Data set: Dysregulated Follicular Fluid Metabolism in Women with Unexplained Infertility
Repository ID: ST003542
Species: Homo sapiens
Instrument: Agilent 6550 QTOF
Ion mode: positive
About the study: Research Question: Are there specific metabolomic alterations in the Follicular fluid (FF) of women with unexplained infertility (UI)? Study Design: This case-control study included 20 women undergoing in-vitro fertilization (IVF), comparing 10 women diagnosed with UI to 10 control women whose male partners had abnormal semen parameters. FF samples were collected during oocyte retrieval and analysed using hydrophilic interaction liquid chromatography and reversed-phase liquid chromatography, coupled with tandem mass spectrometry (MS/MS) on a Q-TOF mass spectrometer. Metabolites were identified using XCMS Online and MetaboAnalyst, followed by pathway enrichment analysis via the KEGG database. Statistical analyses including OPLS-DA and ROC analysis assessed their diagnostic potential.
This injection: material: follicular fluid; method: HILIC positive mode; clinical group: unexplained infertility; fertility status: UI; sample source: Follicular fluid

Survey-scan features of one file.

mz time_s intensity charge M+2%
160.1304 17 1.2e3 - -
281.1453 30 1.3e3 - -
365.2180 30 1.2e3 - -
238.0622 30 1.2e3 - -
339.3673 30 1.2e3 - -
337.1544 35 1.6e3 - -
151.0390 35 1.3e3 - -
784.4336 35 1.1e3 - -
480.2440 39 1.2e3 - -
310.1666 39 1.1e3 - -
432.6891 45 1.3e3 - -
266.1046 45 1.2e3 - -
116.0693 45 1.1e3 - -
277.1126 49 2.1e3 - -
256.8181 49 1.7e3 - -
780.4393 49 1.3e3 - -
431.1906 49 1.1e3 - -
247.1071 49 1.0e3 - -
254.8214 49 1.0e3 - -
708.4894 59 9.4e3 - -
515.4078 59 7.6e3 - -
628.5436 59 6.8e3 - -
736.5343 59 5.1e3 - -
681.4798 59 5.0e3 - -
256.2968 59 4.4e3 - -
496.4161 62 9.1e3 - -
584.4678 62 8.9e3 - -
702.5290 62 8.7e3 1 -
341.2622 62 7.1e3 - -
688.5141 62 6.9e3 - -
628.4943 62 6.8e3 - -
721.5048 62 6.4e3 - -
746.5577 62 6.2e3 - -
732.5403 62 6.1e3 - -
380.3347 62 5.6e3 - -
672.5194 62 5.2e3 - -
607.3856 62 4.4e3 - -
439.3767 62 4.0e3 - -
381.2574 66 9.4e3 - -
859.2539 66 9.1e3 - -
256.2608 66 8.8e3 - -
282.2762 66 7.4e3 - -
257.1988 66 7.1e3 - -
136.1107 66 5.3e3 - -
244.1874 68 9.8e3 - -
244.2243 68 9.2e3 - -
104.0607 68 8.8e3 - -
286.2712 68 8.1e3 - -
608.3810 68 8.0e3 - -
346.3276 68 7.0e3 - -
226.2140 68 6.9e3 - -
300.2861 68 5.7e3 - -
165.1365 68 5.1e3 - -
153.1368 68 4.3e3 - -
191.1505 68 4.1e3 - -
300.1983 71 9.9e3 - -
564.3536 71 9.6e3 - -
184.1674 71 9.1e3 - -
106.0848 71 8.9e3 - -
237.1669 71 8.7e3 - -
589.2889 71 6.5e3 - -
371.2237 71 6.2e3 - -
177.1348 71 6.1e3 - -
349.1805 71 6.0e3 - -
302.1933 71 6.0e3 - -
254.1630 71 5.7e3 - -
215.1238 71 5.5e3 - -
268.1796 71 5.5e3 - -
128.1060 71 5.0e3 - -
333.1827 71 5.0e3 - -
393.2095 71 5.0e3 - -
193.1324 71 4.8e3 - -
233.1634 71 4.1e3 - -
288.2506 71 4.0e3 - -
167.1160 71 3.9e3 - -
419.2263 71 2.9e3 - -
155.1161 74 1.0e4 - -
125.1056 74 8.1e3 - -
760.5749 74 7.7e3 - -
157.1409 74 7.4e3 - -
336.1560 74 7.3e3 - -
212.0931 74 7.3e3 - -
247.0925 74 7.1e3 - -
423.1671 74 7.1e3 - -
352.1859 74 6.8e3 - -
177.1102 74 6.5e3 - -
364.1866 74 6.2e3 - -
120.0431 74 6.2e3 - -
423.2230 74 6.1e3 - -
721.6378 74 5.7e3 - -
368.1810 74 5.7e3 - -
129.1009 74 5.6e3 - -
211.1508 74 5.4e3 - -
354.1663 74 5.4e3 - -
265.1193 74 4.6e3 - -
391.1974 74 4.5e3 - -
311.1606 74 4.4e3 - -
169.0743 74 4.4e3 - -
421.2086 74 4.3e3 - -
132.0792 74 4.0e3 - -
332.1602 74 3.5e3 - -
224.1284 74 3.2e3 - -
152.0693 77 7.0e3 - -
151.0938 77 6.7e3 - -
138.0905 77 5.0e3 - -
125.0699 77 5.0e3 - -
276.0876 77 4.2e3 - -
143.0795 77 2.9e3 - -
903.2899 81 5.1e3 - -
164.0814 81 3.7e3 - -
127.0716 81 2.9e3 - -
173.1268 81 2.7e3 - -
146.0597 81 2.1e3 - -
166.0941 81 1.9e3 - -
201.1006 84 9.3e3 - -
168.1366 84 4.3e3 - -
394.3469 84 2.6e3 - -
391.2799 84 2.3e3 - -
665.4549 84 2.3e3 - -
339.1910 84 2.1e3 - -
132.1002 84 2.1e3 - -
264.1036 84 2.0e3 - -
309.1450 87 4.1e3 - -
183.1109 87 3.4e3 - -
413.2621 87 3.3e3 - -
191.0723 87 2.9e3 - -
131.1160 87 2.8e3 - -
296.1327 87 2.3e3 - -
186.0547 87 1.6e3 - -
447.1282 87 1.6e3 - -
265.0485 87 1.4e3 - -
160.0947 92 8.5e3 - -
194.0799 92 7.2e3 - -
159.1475 92 6.0e3 - -
150.1104 92 5.6e3 - -
175.0460 92 4.5e3 - -
146.1159 92 4.5e3 - -
362.2372 92 4.5e3 - -
380.1827 92 4.2e3 - -
685.4294 92 4.0e3 1 -
108.0434 92 4.0e3 - -
218.0828 92 3.8e3 - -
141.1006 92 3.2e3 - -
168.0650 92 3.1e3 - -
127.0851 92 3.0e3 - -
399.3542 92 2.9e3 - -
317.1114 92 2.5e3 - -
588.5462 92 2.5e3 - -
223.1038 92 2.4e3 - -
182.0807 92 2.2e3 - -
408.3645 92 2.1e3 - -
628.4935 92 2.1e3 - -
611.3593 92 1.8e3 - -
513.4138 92 1.5e3 - -
251.0319 96 9.8e3 - -
172.0383 96 9.1e3 - -
200.0899 96 7.9e3 - -
259.1623 96 7.8e3 - -
272.9664 96 6.4e3 - -
130.0849 96 6.1e3 - -
142.1209 96 5.1e3 - -
282.1170 96 3.2e3 - -
265.0004 96 2.4e3 - -
143.0624 96 2.4e3 - -
217.0482 96 2.2e3 - -
181.0947 96 1.9e3 - -
168.0724 96 1.8e3 - -
256.8181 96 1.7e3 - -
408.9324 96 1.6e3 - -
451.2187 96 1.5e3 - -
659.5060 96 1.3e3 - -
303.1352 96 1.3e3 - -
204.0665 100 9.7e3 - -
123.1151 100 6.1e3 - -
161.0913 100 5.5e3 - -
177.0570 100 3.0e3 - -
560.5151 100 2.9e3 - -
229.1158 100 2.8e3 - -
268.2610 100 2.4e3 - -
680.4774 100 2.2e3 - -
702.5297 100 2.1e3 - -
537.3893 100 2.1e3 - -
137.0244 100 1.7e3 - -
360.1581 100 1.7e3 - -
170.0616 100 1.6e3 - -
335.0979 100 1.5e3 - -
318.1448 100 1.4e3 - -
284.1262 100 1.4e3 - -
144.0641 104 7.4e3 - -
116.0694 104 5.6e3 - -
167.0895 104 4.6e3 - -
123.0901 104 4.0e3 - -
195.1466 104 4.0e3 - -
366.1688 104 3.5e3 - -
256.0990 104 3.2e3 - -
355.1621 104 2.9e3 - -
257.0400 104 2.8e3 - -
115.1223 104 2.7e3 - -
240.1238 104 2.6e3 - -
135.0090 104 2.6e3 - -
